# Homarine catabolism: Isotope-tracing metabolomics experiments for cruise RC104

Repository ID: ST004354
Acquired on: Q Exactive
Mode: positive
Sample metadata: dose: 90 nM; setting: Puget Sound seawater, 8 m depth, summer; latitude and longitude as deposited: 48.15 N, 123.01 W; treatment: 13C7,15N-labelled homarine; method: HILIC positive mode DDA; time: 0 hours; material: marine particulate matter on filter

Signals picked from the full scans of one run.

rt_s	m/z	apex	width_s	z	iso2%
113	373.3169	2.5e4	21	-	-
113	260.2330	2.5e4	22	-	-
113	211.1328	1.9e4	32	-	-
113	131.1179	1.8e4	49	-	-
113	197.1171	1.7e4	31	-	-
113	191.0306	1.7e4	20	-	-
113	227.1276	1.6e4	32	-	-
113	268.1752	1.4e4	25	-	-
113	386.3121	1.4e4	16	-	-
113	209.1535	1.3e4	38	-	-
113	512.2337	1.3e4	18	-	-
113	304.2116	1.0e4	32	-	-
115	245.1857	3.9e4	22	-	-
115	107.0858	2.3e4	55	-	-
115	260.1966	1.2e4	16	-	-
115	93.0703	1.2e4	28	-	-
115	217.1908	1.1e4	26	-	-
115	453.3069	1.1e4	23	-	-
116	268.1388	4.5e4	17	-	-
116	271.1649	3.4e4	36	-	-
116	233.0047	2.5e4	27	-	-
116	252.9903	2.2e4	22	-	-
116	348.1649	2.2e4	19	-	-
116	121.1013	2.0e4	49	-	-
116	111.0807	1.9e4	52	-	-
116	125.0962	1.6e4	48	-	-
116	123.1169	1.4e4	37	-	-
116	249.1362	1.2e4	17	-	-
116	179.1065	1.1e4	32	-	-
116	125.0598	1.1e4	41	-	-
116	352.1598	1.1e4	16	-	-
116	228.1230	1.1e4	15	-	-
116	280.1388	1.1e4	13	-	-
116	205.1069	9.6e3	7	-	-
118	236.1126	2.2e4	28	-	-
118	376.1962	2.2e4	26	-	-
118	273.2282	2.0e4	23	-	-
118	341.2067	1.8e4	16	-	-
118	248.1854	1.8e4	22	-	-
118	326.2169	1.5e4	17	-	-
118	180.1745	1.4e4	15	-	-
118	193.1223	1.4e4	24	-	-
118	195.1379	1.4e4	35	-	-
118	182.1175	1.3e4	54	-	-
118	372.2489	1.3e4	23	-	-
118	215.1277	1.2e4	9	-	-
118	229.1909	1.0e4	16	-	-
119	167.1065	4.9e4	29	-	-
119	374.3009	2.8e4	17	-	-
119	259.1650	2.7e4	16	-	-
119	273.0940	2.2e4	17	-	-
119	260.1854	1.4e4	22	-	-
119	139.1116	1.1e4	34	-	-
121	413.3118	4.6e4	22	-	-
121	218.2113	4.1e4	28	-	-
121	116.1071	2.0e4	35	-	-
121	442.2279	1.9e4	29	-	-
121	171.1378	1.7e4	33	-	-
121	174.1488	1.6e4	25	-	-
121	149.0960	1.3e4	52	-	-
121	370.2332	1.2e4	27	-	-
122	428.3116	2.2e4	16	-	-
122	334.1856	2.0e4	49	-	-
122	201.1596	1.8e4	26	-	-
122	286.1646	1.3e4	23	-	-
122	580.4064	1.2e4	19	-	-
122	170.1538	1.2e4	27	-	-
124	185.1171	2.4e4	27	-	-
124	284.2063	2.0e4	19	-	-
124	250.1202	1.7e4	9	-	-
124	526.3960	1.0e4	13	-	-
124	192.1594	9.8e3	17	-	-
125	394.1703	4.1e4	16	-	-
125	226.1283	3.2e4	14	-	-
125	318.2272	1.7e4	45	-	-
125	325.2118	1.7e4	11	-	-
125	500.2335	1.1e4	13	-	-
125	275.1751	9.5e3	17	-	-
126	220.1694	1.2e4	21	-	-
126	414.3151	1.2e4	10	-	-
126	288.2278	1.1e4	19	-	-
126	362.1805	1.0e4	18	-	-
126	458.2228	9.0e3	9	-	-
126	243.0989	8.9e3	7	-	-
126	168.1018	8.5e3	21	-	-
128	679.5114	4.8e4	34	1	-
128	191.0913	3.5e4	16	-	-
128	158.1175	2.9e4	42	-	-
128	96.0812	2.9e4	34	-	-
128	442.2583	2.6e4	19	-	-
128	246.2061	1.9e4	24	-	-
128	498.4011	1.9e4	18	-	-
128	117.0912	1.8e4	20	-	-
128	274.2122	1.7e4	8	-	-
128	401.3117	1.7e4	23	-	-
128	165.1120	1.6e4	11	-	-
128	399.2597	1.5e4	18	-	-
128	302.1595	1.4e4	43	-	-
128	165.0701	1.0e4	17	-	-
129	145.1334	4.0e4	14	-	-
129	275.2326	3.1e4	13	-	-
129	422.2016	3.1e4	20	-	-
129	611.4850	2.4e4	25	1	-
129	257.1493	2.1e4	36	-	-
129	357.2856	1.9e4	18	-	-
129	385.3168	1.6e4	20	-	-
129	588.4091	1.5e4	16	-	-
129	182.1386	1.2e4	14	-	-
129	696.5374	1.0e4	11	-	-
131	582.4221	2.0e4	36	-	-
131	143.1066	1.8e4	27	-	-
131	583.4059	1.6e4	20	-	-
131	360.2489	1.3e4	14	-	-
131	332.2432	1.3e4	16	-	-
132	160.1331	3.2e4	18	-	-
132	282.1544	2.6e4	26	-	-
132	407.3111	2.2e4	11	-	-
132	286.1758	1.4e4	8	-	-
132	237.9600	1.3e4	23	-	-
132	126.0914	1.2e4	20	-	-
132	116.0708	1.1e4	21	-	-
134	315.2639	2.7e4	15	-	-
134	118.1058	2.2e4	17	-	-
134	352.1652	1.8e4	13	-	-
134	216.9905	1.5e4	10	-	-
134	285.7145	1.3e4	9	-	-
134	384.2359	1.3e4	8	-	-
134	329.2796	9.4e3	10	-	-
135	289.1279	3.9e4	11	-	-
135	324.1649	3.2e4	19	-	-
135	244.1734	2.6e4	34	-	-
135	247.1650	1.7e4	11	-	-
135	184.0967	1.1e4	16	-	-
135	213.1597	9.2e3	14	-	-
136	513.3280	3.8e4	14	1	-
136	212.1280	2.8e4	16	-	-
136	368.1910	2.4e4	20	-	-
136	340.7609	2.3e4	30	-	-
136	322.2219	1.7e4	9	-	-
136	498.3647	1.4e4	13	-	-
136	386.2016	1.2e4	6	-	-
136	326.2323	9.8e3	13	-	-
136	73.0767	8.7e3	17	-	-
138	283.1385	3.7e4	13	-	-
138	550.3961	3.1e4	21	1	-
138	136.0215	2.1e4	11	-	-
138	570.4222	1.7e4	16	-	-
138	320.2428	1.4e4	13	-	-
138	259.1537	1.3e4	7	-	-
138	140.1069	1.3e4	30	-	-
138	159.1491	1.1e4	16	-	-
138	244.1177	8.4e3	9	-	-
139	385.2805	5.0e4	14	-	-
139	209.1283	4.3e4	12	-	-
139	387.2961	2.1e4	13	-	-
139	446.2594	2.0e4	10	-	-
139	286.2122	2.0e4	26	-	-
141	551.3802	3.6e4	9	-	-
141	217.1544	3.4e4	9	-	-
141	155.1065	2.7e4	13	-	-
141	396.2740	2.5e4	12	-	-
141	344.2428	1.7e4	41	-	-
141	351.2163	1.3e4	11	-	-
141	342.2119	1.2e4	11	-	-
142	229.1068	4.3e4	10	-	-
142	201.1120	3.9e4	8	-	-
142	216.1229	3.4e4	10	-	-
142	264.1802	2.9e4	6	-	-
142	343.2224	2.6e4	9	-	-
142	219.1226	2.5e4	12	-	-
142	170.1538	2.1e4	5	-	-
142	402.2960	1.6e4	15	-	-
142	396.1862	1.6e4	5	-	-
142	135.0804	1.2e4	29	-	-
143	334.2219	5.0e4	5	-	-
143	169.0858	4.9e4	6	-	-
143	184.1695	4.7e4	7	-	-
143	338.2434	4.6e4	6	-	-
143	342.1755	4.5e4	7	-	-
143	228.1723	4.1e4	10	-	-
143	295.1649	4.1e4	7	-	-
143	256.1653	4.0e4	7	-	-
143	289.2118	3.8e4	7	-	-
143	299.2200	3.2e4	9	-	-
143	285.1998	3.2e4	10	-	-
143	290.1957	3.2e4	9	-	-
143	258.1698	3.1e4	9	-	-
143	264.1439	2.9e4	20	-	-
143	226.1436	2.9e4	7	-	-
143	107.0706	2.9e4	31	-	-
143	242.1749	2.8e4	4	-	-
143	242.6781	2.7e4	6	-	-
143	438.2328	2.7e4	6	-	-
143	451.3275	2.7e4	11	-	-
143	245.1858	2.6e4	9	-	-
143	499.3489	2.6e4	6	-	-
143	260.1491	2.6e4	7	-	-
143	340.1599	2.5e4	6	-	-
143	352.1598	2.2e4	6	-	-
143	310.1493	2.2e4	6	-	-
143	356.7556	2.2e4	4	-	-
143	128.1070	2.1e4	13	-	-
143	566.3912	2.1e4	6	-	-
143	198.1125	2.1e4	13	-	-
143	88.0398	2.1e4	10	-	-
143	141.0909	2.1e4	12	-	-
143	105.0702	2.0e4	13	-	-
143	112.0759	2.0e4	20	-	-
143	310.2121	1.8e4	5	-	-
143	245.1494	1.8e4	9	-	-
143	275.1123	1.8e4	6	-	-
143	274.1282	1.7e4	7	-	-
143	571.4062	1.7e4	6	-	-
143	320.2064	1.6e4	12	-	-
143	597.4329	1.6e4	9	-	-
143	298.1547	1.6e4	18	-	-
143	126.0550	1.6e4	20	-	-
143	137.0960	1.4e4	52	-	-
143	228.1229	1.4e4	14	-	-
144	273.0732	5.0e4	3	-	-
144	101.0601	4.9e4	5	-	-
144	123.0805	4.8e4	6	-	-
144	110.0603	4.8e4	20	-	-
144	357.2572	4.5e4	32	-	-
144	214.1436	4.4e4	6	-	-
144	453.3071	4.1e4	6	-	-
144	246.1698	3.9e4	7	-	-
144	227.1389	3.9e4	7	-	-
144	83.0497	3.7e4	5	-	-
144	210.1124	3.7e4	6	-	-
144	230.1385	3.6e4	6	-	-
144	228.1592	3.6e4	6	-	-
144	166.0862	3.5e4	6	-	-
144	218.1022	3.5e4	3	-	-
144	454.2908	3.4e4	3	-	-
144	218.1385	3.3e4	6	-	-
144	187.0964	3.2e4	6	-	-
144	354.2384	3.1e4	6	-	-
144	200.1280	3.0e4	6	-	-
144	294.1543	3.0e4	10	-	-
144	137.0709	2.9e4	23	-	-
144	290.2070	2.8e4	4	-	-
144	95.0496	2.8e4	57	-	-
144	288.1803	2.7e4	6	-	-
144	584.4010	2.7e4	7	-	-
144	152.0705	2.7e4	7	-	-
144	260.1854	2.7e4	4	-	-
144	138.0913	2.7e4	29	-	-
144	180.1018	2.7e4	10	-	-
144	201.0757	2.6e4	6	-	-
144	139.0753	2.5e4	9	-	-
144	120.0809	2.5e4	7	-	-
144	246.1333	2.5e4	13	-	-
144	272.1699	2.5e4	5	-	-
144	322.1856	2.4e4	6	-	-
144	186.1124	2.4e4	9	-	-
144	172.0967	2.4e4	23	-	-
144	128.0707	2.4e4	7	-	-
144	124.0757	2.4e4	19	-	-
144	254.1596	2.3e4	14	-	-
144	260.1967	2.3e4	7	-	-
144	426.1967	2.3e4	4	-	-
144	247.2015	2.3e4	4	-	-
144	354.1753	2.2e4	6	-	-
144	259.1650	2.2e4	5	-	-
144	612.3959	2.2e4	4	-	-
144	194.0812	2.1e4	5	-	-
144	213.1595	2.1e4	5	-	-
144	483.3173	2.1e4	5	-	-
144	274.1646	2.1e4	42	-	-
144	127.0866	2.1e4	10	-	-
144	176.1069	2.0e4	6	-	-
144	202.1073	2.0e4	15	-	-
144	138.0661	1.9e4	28	-	-
144	125.0710	1.9e4	43	-	-
144	113.0599	1.8e4	60	-	-
144	213.1120	1.8e4	10	-	-
144	158.0811	1.8e4	30	-	-
144	165.0909	1.8e4	54	-	-
144	306.1543	1.6e4	30	-	-
144	348.2377	1.6e4	6	-	-
144	253.1433	1.6e4	6	-	-
144	98.0604	1.5e4	9	-	-
144	93.0703	1.5e4	13	-	-
144	243.0863	1.3e4	10	-	-
145	98.9845	5.0e4	7	-	-
145	132.0655	3.2e4	14	-	-
145	60.0645	3.2e4	24	-	-
145	358.2334	2.9e4	17	-	-
145	340.2228	2.7e4	14	-	-
145	142.0862	2.6e4	25	-	-
145	315.3004	2.4e4	21	-	-
145	154.0861	2.1e4	16	-	-
145	430.3021	2.0e4	7	-	-
145	140.0106	1.9e4	6	-	-
145	144.1018	1.9e4	45	-	-
145	86.0969	1.9e4	23	-	-
147	159.1127	2.9e4	19	-	-
147	313.1753	1.8e4	26	-	-
147	111.0394	1.6e4	17	-	-
147	142.0975	1.4e4	17	-	-
148	124.0412	4.4e4	22	-	-
148	408.2224	2.6e4	13	-	-
148	380.1912	2.5e4	11	-	-
148	166.0461	2.5e4	51	-	-
149	258.1810	3.8e4	44	-	-
149	114.0552	9.3e3	23	-	-
149	304.2479	6.9e3	36	-	-
152	165.0676	3.4e4	107	-	-
152	137.9838	8.8e3	37	-	-
152	253.1280	8.3e3	21	-	-
154	122.0064	2.4e4	40	-	-
154	180.0443	1.9e4	57	-	-
154	165.0702	1.8e4	48	-	-
154	270.1545	1.8e4	13	-	-
154	171.1208	8.5e3	16	-	-
154	213.0943	8.0e3	25	-	-
154	475.2970	7.1e3	14	-	-
155	318.1118	8.1e3	116	-	-
157	292.1387	2.8e4	55	-	-
157	120.9724	1.6e4	40	-	-
157	184.9854	1.0e4	13	-	-
157	210.1123	7.6e3	25	-	-
157	68.0502	6.5e3	9	-	-
158	225.1596	3.9e4	38	-	-
158	175.0964	3.5e4	56	-	-
158	101.0713	8.2e3	158	-	-
160	210.1335	2.6e4	60	-	-
160	87.0446	1.1e4	85	-	-
160	168.9459	7.7e3	160	-	-
161	275.0907	8.6e3	98	-	-
163	186.9439	1.6e4	69	-	-
164	144.9274	3.6e4	163	-	-
164	89.0714	3.2e4	38	-	-
164	228.1441	1.8e4	32	-	-
164	79.0218	1.8e4	28	-	-
166	124.0969	1.5e4	27	-	-
166	114.0664	9.2e3	30	-	-
166	207.0590	7.1e3	24	-	-
167	84.0579	2.7e4	61	-	-
167	288.2278	6.9e3	28	-	-
170	124.0587	1.2e4	27	-	-
172	193.1070	7.3e3	47	-	-
174	99.0557	3.0e4	38	-	-
174	185.1032	2.8e4	27	-	-
174	157.0971	1.0e4	94	-	-
174	141.1385	7.9e3	221	-	-
174	181.1626	6.7e3	85	-	-
176	264.1076	2.8e4	57	-	-
176	163.0752	6.9e3	53	-	-
177	147.9592	9.1e3	85	-	-
180	148.0967	3.0e4	9	-	-
180	149.0709	7.3e3	40	-	-
182	255.9472	7.7e3	33	-	-
185	170.9697	3.2e4	35	-	-
185	131.0815	7.4e3	53	-	-
185	312.2013	6.8e3	29	-	-
186	101.0601	1.1e4	34	-	-
186	166.0974	9.4e3	37	-	-
188	247.1650	8.6e3	275	-	-
188	268.1470	8.5e3	43	-	-
189	84.0813	1.0e4	50	-	-
194	124.0412	2.2e4	52	-	-
195	278.2112	8.2e3	258	-	-
198	215.0890	1.2e4	146	-	-
201	128.0819	7.4e3	70	-	-
202	179.9700	1.1e4	24	-	-
204	345.2380	1.5e4	25	-	-
205	153.1021	8.1e3	47	-	-
205	342.1755	7.0e3	43	-	-
208	134.0811	3.5e4	27	-	-
208	192.1229	1.0e4	71	-	-
208	246.0363	9.4e3	47	-	-
210	139.0726	1.9e4	28	-	-
211	83.0561	1.3e4	15	-	-
213	486.3365	1.9e4	37	-	-
213	155.0337	8.5e3	47	-	-
214	166.1073	7.6e3	85	-	-
216	171.0988	9.6e3	21	-	-
216	126.0549	7.0e3	24	-	-
216	340.3480	7.0e3	21	-	-
219	74.0607	2.3e4	41	-	-
220	84.0579	2.4e4	19	-	-
220	144.0654	2.0e4	140	-	-
220	111.0555	2.0e4	43	-	-
220	78.9563	1.6e4	163	-	-
220	83.0658	9.2e3	27	-	-
222	270.1545	1.9e4	31	-	-
222	141.0657	9.6e3	45	-	-
222	211.1692	6.8e3	147	-	-
223	171.1207	1.4e4	26	-	-
223	210.1099	8.7e3	16	-	-
225	124.1121	2.0e4	32	-	-
225	253.1279	1.4e4	29	-	-
226	142.1226	4.9e4	34	-	-
226	279.0448	2.2e4	32	-	-
226	176.1433	9.7e3	146	-	-
226	121.0887	8.1e3	72	-	-
228	210.1124	6.5e3	56	-	-
229	257.0628	9.6e3	45	-	-
